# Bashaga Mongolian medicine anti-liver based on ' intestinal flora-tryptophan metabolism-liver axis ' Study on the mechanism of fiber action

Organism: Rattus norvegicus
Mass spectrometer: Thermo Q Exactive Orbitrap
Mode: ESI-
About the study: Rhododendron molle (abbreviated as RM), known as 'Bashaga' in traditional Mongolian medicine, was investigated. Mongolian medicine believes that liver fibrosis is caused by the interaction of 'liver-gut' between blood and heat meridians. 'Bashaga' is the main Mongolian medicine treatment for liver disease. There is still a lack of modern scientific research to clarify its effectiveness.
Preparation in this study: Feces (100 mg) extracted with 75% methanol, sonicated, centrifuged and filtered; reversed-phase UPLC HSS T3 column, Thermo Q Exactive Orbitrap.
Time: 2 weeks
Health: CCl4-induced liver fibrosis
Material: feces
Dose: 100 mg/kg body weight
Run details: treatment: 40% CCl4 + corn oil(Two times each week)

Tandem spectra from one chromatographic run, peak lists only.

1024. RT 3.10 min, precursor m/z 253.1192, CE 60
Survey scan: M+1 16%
79.9557 ... 100
66.0334 ... 95
94.0285 ... 57
80.9637 ... 53
176.9620 ... 26
74.0591 ... 24
213.1853 ... 23
63.0346 ... 22
55.0234 ... 20
53.0682 ... 20

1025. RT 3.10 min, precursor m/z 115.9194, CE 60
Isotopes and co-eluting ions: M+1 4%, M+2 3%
99.9243 ... 100
115.9192 ... 2
97.9296 ... 2

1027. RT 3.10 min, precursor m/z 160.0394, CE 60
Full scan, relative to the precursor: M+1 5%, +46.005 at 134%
61.9868 ... 100
131.0364 ... 34
160.0389 ... 28
132.0441 ... 6
98.8810 ... 6
96.9968 ... 6

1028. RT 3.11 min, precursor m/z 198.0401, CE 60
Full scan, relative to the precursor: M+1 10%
82.0283 ... 100
61.9870 ... 25
81.0205 ... 7
79.9556 ... 4
96.9587 ... 4
61.9222 ... 3

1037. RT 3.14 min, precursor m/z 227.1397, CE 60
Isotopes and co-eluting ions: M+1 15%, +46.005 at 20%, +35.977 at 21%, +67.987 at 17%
79.9559 ... 100
192.2268 ... 78
52.0077 ... 69
58.0644 ... 68

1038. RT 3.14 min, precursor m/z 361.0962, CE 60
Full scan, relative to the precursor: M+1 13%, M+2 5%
80.9637 ... 100
79.9557 ... 28
164.1459 ... 6
182.7996 ... 5
148.1406 ... 5

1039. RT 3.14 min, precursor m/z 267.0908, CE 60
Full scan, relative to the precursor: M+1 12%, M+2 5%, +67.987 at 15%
79.9558 ... 100
80.9636 ... 19
147.0018 ... 4
142.8258 ... 4
92.1008 ... 4
90.8908 ... 3
189.1905 ... 3
67.9794 ... 3
57.0609 ... 3

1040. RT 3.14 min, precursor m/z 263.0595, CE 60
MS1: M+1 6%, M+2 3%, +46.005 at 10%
80.9636 ... 100
79.9558 ... 51
87.9234 ... 11
96.9586 ... 8
240.7392 ... 6
59.0123 ... 6

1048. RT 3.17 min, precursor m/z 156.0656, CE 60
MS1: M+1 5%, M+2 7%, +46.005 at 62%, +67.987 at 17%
109.9870 ... 100
67.7278 ... 96
120.6741 ... 95
54.9153 ... 93
92.3411 ... 90
52.4173 ... 82
59.6434 ... 79

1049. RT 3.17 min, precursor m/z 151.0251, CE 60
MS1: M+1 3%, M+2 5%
108.0190 ... 100
65.9973 ... 23
112.8169 ... 19
69.3212 ... 19
53.0305 ... 17

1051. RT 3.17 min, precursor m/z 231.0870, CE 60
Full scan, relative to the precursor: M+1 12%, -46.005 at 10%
79.9558 ... 100
80.9636 ... 50
97.9010 ... 30
171.8920 ... 22

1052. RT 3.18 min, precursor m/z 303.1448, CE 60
80.9637 ... 100
79.9559 ... 48
59.0124 ... 4
145.1237 ... 4
64.0112 ... 4
53.9238 ... 3

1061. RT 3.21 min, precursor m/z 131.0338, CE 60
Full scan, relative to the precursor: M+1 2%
87.0435 ... 100
97.0461 ... 27
91.0933 ... 24
87.0487 ... 23

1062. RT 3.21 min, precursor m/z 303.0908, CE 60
80.9636 ... 100
79.9558 ... 39
160.0390 ... 4
275.1933 ... 4
206.2336 ... 4
64.9419 ... 3

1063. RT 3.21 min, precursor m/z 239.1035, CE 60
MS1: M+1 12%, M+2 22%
101.9234 ... 100
66.0332 ... 90
136.0312 ... 66
172.0613 ... 54
86.9383 ... 48

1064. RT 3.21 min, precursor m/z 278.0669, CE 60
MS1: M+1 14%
79.9557 ... 100
174.0550 ... 78
173.0472 ... 62
80.9637 ... 56
160.0397 ... 34
132.0447 ... 33
87.9237 ... 27
186.0552 ... 27
131.0363 ... 24
144.0448 ... 21
221.9230 ... 17
158.0364 ... 15

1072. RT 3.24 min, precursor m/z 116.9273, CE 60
99.9244 ... 100
116.9272 ... 15
100.9246 ... 9

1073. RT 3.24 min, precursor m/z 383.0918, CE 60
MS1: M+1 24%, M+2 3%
80.9637 ... 100
79.9560 ... 77
61.9868 ... 17
217.0528 ... 11
264.2885 ... 10

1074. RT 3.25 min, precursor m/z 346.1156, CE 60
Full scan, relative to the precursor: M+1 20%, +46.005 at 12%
79.9557 ... 100
80.9635 ... 73
201.9146 ... 19
334.8508 ... 17
61.9870 ... 17
111.8525 ... 14

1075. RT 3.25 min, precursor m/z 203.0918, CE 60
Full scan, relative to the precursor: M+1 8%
92.3418 ... 100
90.9919 ... 23
151.6007 ... 23
93.2943 ... 23
85.3211 ... 22
116.5612 ... 21
59.4494 ... 20
51.0652 ... 20
85.5095 ... 19
64.0170 ... 19
180.5630 ... 18

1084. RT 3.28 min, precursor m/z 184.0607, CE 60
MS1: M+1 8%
59.0123 ... 100
84.0439 ... 87
112.0391 ... 73
97.0155 ... 51
102.9470 ... 49
124.0386 ... 49
125.0401 ... 41
89.9059 ... 39
85.9387 ... 38

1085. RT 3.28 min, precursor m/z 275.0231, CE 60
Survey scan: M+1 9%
79.9557 ... 100
80.9636 ... 96
216.0635 ... 23
81.0138 ... 21
92.0489 ... 21
153.9625 ... 21
104.0635 ... 19

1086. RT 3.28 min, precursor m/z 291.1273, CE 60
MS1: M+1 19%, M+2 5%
80.9636 ... 100
79.9559 ... 15

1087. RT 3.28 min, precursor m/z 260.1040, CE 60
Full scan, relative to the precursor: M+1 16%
79.9558 ... 100
87.9234 ... 20
80.9640 ... 17
76.9917 ... 16

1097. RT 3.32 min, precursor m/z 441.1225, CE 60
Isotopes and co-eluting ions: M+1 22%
79.9558 ... 100
326.7795 ... 12
80.9633 ... 11
70.0021 ... 10
112.0784 ... 9
55.0279 ... 9

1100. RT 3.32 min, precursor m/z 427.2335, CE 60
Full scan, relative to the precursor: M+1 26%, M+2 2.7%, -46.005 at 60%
61.9868 ... 100
79.9557 ... 77
80.9636 ... 37
214.9055 ... 18
180.1456 ... 16
381.0094 ... 16
54.0359 ... 15

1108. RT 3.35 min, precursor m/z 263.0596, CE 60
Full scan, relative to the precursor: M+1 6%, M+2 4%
80.9636 ... 100
79.9557 ... 59
96.9586 ... 25
251.7825 ... 7
189.1190 ... 6
173.9057 ... 6
89.1160 ... 6
122.0618 ... 6

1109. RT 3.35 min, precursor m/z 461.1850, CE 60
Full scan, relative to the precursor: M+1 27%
96.9587 ... 100
80.9636 ... 51
79.9558 ... 29
137.9751 ... 14
362.7673 ... 13
65.8904 ... 11

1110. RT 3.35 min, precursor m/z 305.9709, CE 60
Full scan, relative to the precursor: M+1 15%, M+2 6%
160.0392 ... 100
215.9745 ... 26
80.9636 ... 23
79.9558 ... 23
147.0312 ... 14
132.0443 ... 13
159.0313 ... 10
119.0487 ... 8
144.0444 ... 7
162.0544 ... 4
161.0432 ... 4
134.0600 ... 3
118.0281 ... 3
96.9583 ... 3
202.9678 ... 3
131.0360 ... 3
217.9886 ... 3
99.9244 ... 2
261.0371 ... 2
216.9795 ... 2

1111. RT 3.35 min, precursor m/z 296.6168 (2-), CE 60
79.9558 ... 100
80.9637 ... 21
151.0025 ... 7
93.9716 ... 4
96.9585 ... 4
123.4342 ... 2
92.3429 ... 2
124.0059 ... 2
55.2146 ... 2
487.9644 ... 2
345.5506 ... 2

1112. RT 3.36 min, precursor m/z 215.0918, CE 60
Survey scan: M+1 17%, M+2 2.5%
122.8929 ... 100
61.9869 ... 79
144.0079 ... 72
79.9559 ... 8
108.0443 ... 8
120.0285 ... 6
87.9411 ... 5
58.0316 ... 5
90.1053 ... 5

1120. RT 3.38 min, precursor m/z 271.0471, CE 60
123.0075 ... 100
79.9559 ... 95
80.9635 ... 88
104.1242 ... 85
66.9058 ... 74
61.9868 ... 73
206.1188 ... 67
81.0330 ... 62

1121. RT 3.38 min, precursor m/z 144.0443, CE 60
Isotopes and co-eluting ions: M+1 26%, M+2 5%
144.0442 ... 100
99.9242 ... 54
115.9193 ... 41
116.0484 ... 31
100.9322 ... 24
124.1406 ... 20
57.0699 ... 18

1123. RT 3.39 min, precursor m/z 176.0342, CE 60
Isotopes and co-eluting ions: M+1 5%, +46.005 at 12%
131.0363 ... 100
90.0334 ... 74
104.0487 ... 67
125.0559 ... 61
120.0950 ... 60
164.0706 ... 55

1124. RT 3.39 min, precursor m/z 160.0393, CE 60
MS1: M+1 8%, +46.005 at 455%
160.0391 ... 100
131.0366 ... 14
104.0493 ... 7
132.0436 ... 4
61.9868 ... 3
145.8896 ... 2
60.0059 ... 2

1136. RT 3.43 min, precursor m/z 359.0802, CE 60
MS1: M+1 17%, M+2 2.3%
79.9558 ... 100
80.9635 ... 84
61.9869 ... 13
120.1080 ... 10

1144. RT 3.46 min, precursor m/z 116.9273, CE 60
99.9244 ... 100
116.9271 ... 17
100.9245 ... 10

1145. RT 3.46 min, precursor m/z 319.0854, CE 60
80.9636 ... 100
79.9557 ... 96
96.9585 ... 11
62.9235 ... 7

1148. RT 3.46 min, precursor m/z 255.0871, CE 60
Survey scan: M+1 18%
80.9636 ... 100
79.9558 ... 98
57.0330 ... 94
241.1963 ... 67
202.2421 ... 63
67.0956 ... 58

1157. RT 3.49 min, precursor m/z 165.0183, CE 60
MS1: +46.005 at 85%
92.3416 ... 100
112.3624 ... 62
72.8135 ... 53
74.6392 ... 44
62.5323 ... 43
52.6096 ... 40
